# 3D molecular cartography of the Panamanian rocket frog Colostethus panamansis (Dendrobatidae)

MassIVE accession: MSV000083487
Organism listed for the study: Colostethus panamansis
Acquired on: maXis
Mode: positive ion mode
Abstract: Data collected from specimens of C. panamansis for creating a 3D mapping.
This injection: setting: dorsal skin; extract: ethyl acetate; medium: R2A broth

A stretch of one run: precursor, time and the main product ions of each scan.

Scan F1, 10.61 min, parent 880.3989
318.2213 , 6
319.2209 , 5
378.2338 , 5
700.3251 , 4
760.3482 , 11
820.3736 , 28
821.3744 , 19
822.3655 , 4
877.5329 , 4
880.3943 , 100

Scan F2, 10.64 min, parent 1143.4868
521.2889 , 3
581.3275 , 5
589.3802 , 3
641.3303 , 4
642.3286 , 3
1024.4591 , 4
1083.4541 , 12
1084.4772 , 6
1141.5175 , 4
1143.4849 , 100

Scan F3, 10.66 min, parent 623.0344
289.9431 , 8
393.9709 , 18
413.9782 , 11
415.9709 , 12
455.9857 , 18
475.9957 , 21
477.9911 , 28
540.0073 , 85
558.0159 , 27
623.0320 , 100

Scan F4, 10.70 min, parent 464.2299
105.0342 , 20
149.0591 , 100
150.0638 , 11
159.1129 , 4
167.0690 , 19
195.1048 , 5
227.0219 , 4
340.3574 , 4
341.3649 , 3
405.2206 , 5

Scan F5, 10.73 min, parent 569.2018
153.0901 , 6
167.1078 , 7
310.3129 , 7
381.1385 , 6
447.1639 , 6
566.3755 , 8
567.2508 , 7
567.3213 , 11
567.3434 , 12
569.1982 , 100

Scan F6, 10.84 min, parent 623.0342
337.1032 , 15
393.9666 , 17
413.9794 , 14
415.9695 , 15
455.9878 , 21
475.9939 , 18
477.9893 , 30
540.0061 , 96
558.0173 , 30
623.0323 , 100

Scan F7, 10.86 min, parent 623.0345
393.9666 , 22
413.9768 , 10
415.9736 , 12
455.9858 , 13
475.9952 , 15
477.9867 , 33
540.0074 , 84
541.0067 , 13
558.0123 , 24
623.0315 , 100

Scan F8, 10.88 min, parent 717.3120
262.2493 , 57
275.1787 , 52
335.1975 , 30
337.1070 , 67
381.1345 , 36
405.2245 , 41
657.2920 , 69
658.2830 , 24
715.3903 , 25
717.3105 , 100

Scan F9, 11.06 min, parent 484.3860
109.0627 , 13
109.1043 , 14
133.0887 , 73
177.1126 , 41
233.0775 , 100
234.0882 , 11
273.1111 , 27
327.2009 , 29
467.3661 , 19
481.3475 , 11

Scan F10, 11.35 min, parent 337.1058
121.0976 , 7
131.0856 , 8
133.0853 , 7
192.1432 , 7
198.1588 , 9
217.1958 , 8
277.2248 , 7
293.1655 , 7
306.2198 , 13
337.1028 , 100

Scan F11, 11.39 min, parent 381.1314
105.0354 , 3
107.0866 , 3
150.0969 , 3
151.0790 , 3
249.1315 , 3
262.2196 , 3
291.1652 , 3
321.2294 , 4
379.1505 , 17
381.1310 , 100

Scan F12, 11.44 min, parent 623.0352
393.9687 , 24
413.9787 , 13
415.9756 , 14
455.9861 , 15
475.9932 , 15
477.9876 , 31
540.0078 , 72
558.0172 , 27
621.3718 , 9
623.0323 , 100

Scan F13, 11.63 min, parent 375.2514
95.0918 , 4
105.0333 , 13
106.0348 , 8
121.1045 , 4
135.1174 , 4
149.0596 , 72
150.0648 , 8
249.1113 , 6
261.1807 , 4
375.2491 , 100

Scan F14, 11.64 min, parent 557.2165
133.0874 , 11
201.1236 , 10
228.1375 , 17
246.1579 , 10
313.1367 , 13
353.2644 , 11
435.1835 , 29
436.1794 , 20
555.3599 , 9
557.2148 , 100

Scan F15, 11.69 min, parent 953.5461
177.1110 , 4
831.4932 , 3
833.4947 , 8
891.5142 , 5
892.5089 , 3
893.5131 , 11
894.5308 , 12
950.5093 , 3
951.5318 , 27
953.5427 , 100

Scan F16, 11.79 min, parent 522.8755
215.1265 , 15
233.0791 , 17
389.2482 , 19
401.3055 , 14
447.2985 , 21
461.3250 , 21
463.3386 , 15
505.3400 , 14
520.3292 , 16
521.3432 , 100

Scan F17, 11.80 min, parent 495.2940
167.0696 , 17
184.0736 , 32
185.0825 , 45
375.2867 , 15
433.2996 , 15
435.2780 , 42
435.3020 , 36
436.3059 , 17
493.2959 , 23
495.2943 , 100

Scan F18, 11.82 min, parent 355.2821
135.1118 , 3
161.1522 , 3
163.1489 , 2
169.0903 , 2
209.0817 , 3
237.1079 , 2
308.1662 , 3
321.2744 , 3
353.2699 , 3
355.2823 , 100

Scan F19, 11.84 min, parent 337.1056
137.1008 , 7
142.0817 , 9
174.1238 , 8
192.9792 , 12
193.1208 , 10
196.1182 , 8
228.2398 , 8
229.0058 , 8
238.2269 , 7
337.1068 , 100

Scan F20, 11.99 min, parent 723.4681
541.3871 , 6
543.3974 , 12
601.4099 , 11
603.4255 , 18
661.4250 , 16
662.4200 , 6
663.4401 , 41
664.4443 , 17
721.4490 , 44
723.4644 , 100

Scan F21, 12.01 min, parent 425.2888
95.0845 , 2
137.1350 , 2
155.0725 , 2
197.0776 , 2
237.1022 , 2
299.1709 , 2
363.2523 , 2
423.1216 , 1
423.2785 , 3
425.2878 , 100

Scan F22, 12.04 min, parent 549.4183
117.0909 , 48
157.1220 , 34
175.1336 , 69
233.1742 , 41
313.1960 , 38
389.2502 , 100
390.2539 , 33
447.2935 , 92
505.3365 , 68
547.3610 , 86

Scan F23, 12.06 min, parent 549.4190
117.0912 , 40
157.1239 , 29
175.1333 , 54
233.1766 , 33
331.2107 , 40
371.2368 , 27
389.2507 , 100
447.2903 , 63
505.3344 , 59
547.3588 , 93

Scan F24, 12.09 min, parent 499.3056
149.0616 , 4
165.0883 , 48
181.1196 , 15
182.1204 , 2
198.0744 , 7
234.1121 , 3
253.1761 , 8
325.2335 , 7
440.3325 , 3
499.3013 , 100

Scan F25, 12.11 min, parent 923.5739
803.5312 , 5
804.5283 , 5
861.5336 , 6
862.5259 , 5
863.5461 , 13
864.5558 , 9
919.5986 , 6
920.5897 , 9
921.5571 , 33
923.5685 , 100

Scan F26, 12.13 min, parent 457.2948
181.1611 , 5
191.1065 , 8
203.1735 , 6
207.1703 , 9
229.1603 , 9
231.2149 , 6
247.1651 , 5
337.1021 , 5
455.3466 , 11
457.2938 , 100

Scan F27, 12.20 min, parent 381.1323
102.0570 , 2
126.0927 , 5
234.1167 , 5
236.1380 , 3
265.1568 , 2
291.1677 , 6
336.2280 , 12
337.2327 , 3
379.2738 , 3
381.1306 , 100

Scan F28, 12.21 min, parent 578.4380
157.1227 , 35
175.1318 , 55
233.1736 , 43
291.2177 , 30
331.2087 , 42
389.2509 , 79
447.2928 , 100
505.3336 , 61
521.3965 , 32
563.3748 , 32

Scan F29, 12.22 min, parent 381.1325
126.0967 , 3
140.1499 , 3
209.0768 , 3
234.1137 , 8
236.1332 , 4
291.1730 , 10
336.2228 , 12
337.2351 , 4
379.2841 , 3
381.1306 , 100

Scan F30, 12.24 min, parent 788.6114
115.1117 , 53
173.1511 , 100
260.2358 , 20
261.2224 , 21
261.2417 , 20
374.3105 , 22
785.4962 , 38
786.4944 , 21
786.5858 , 22
788.6033 , 35
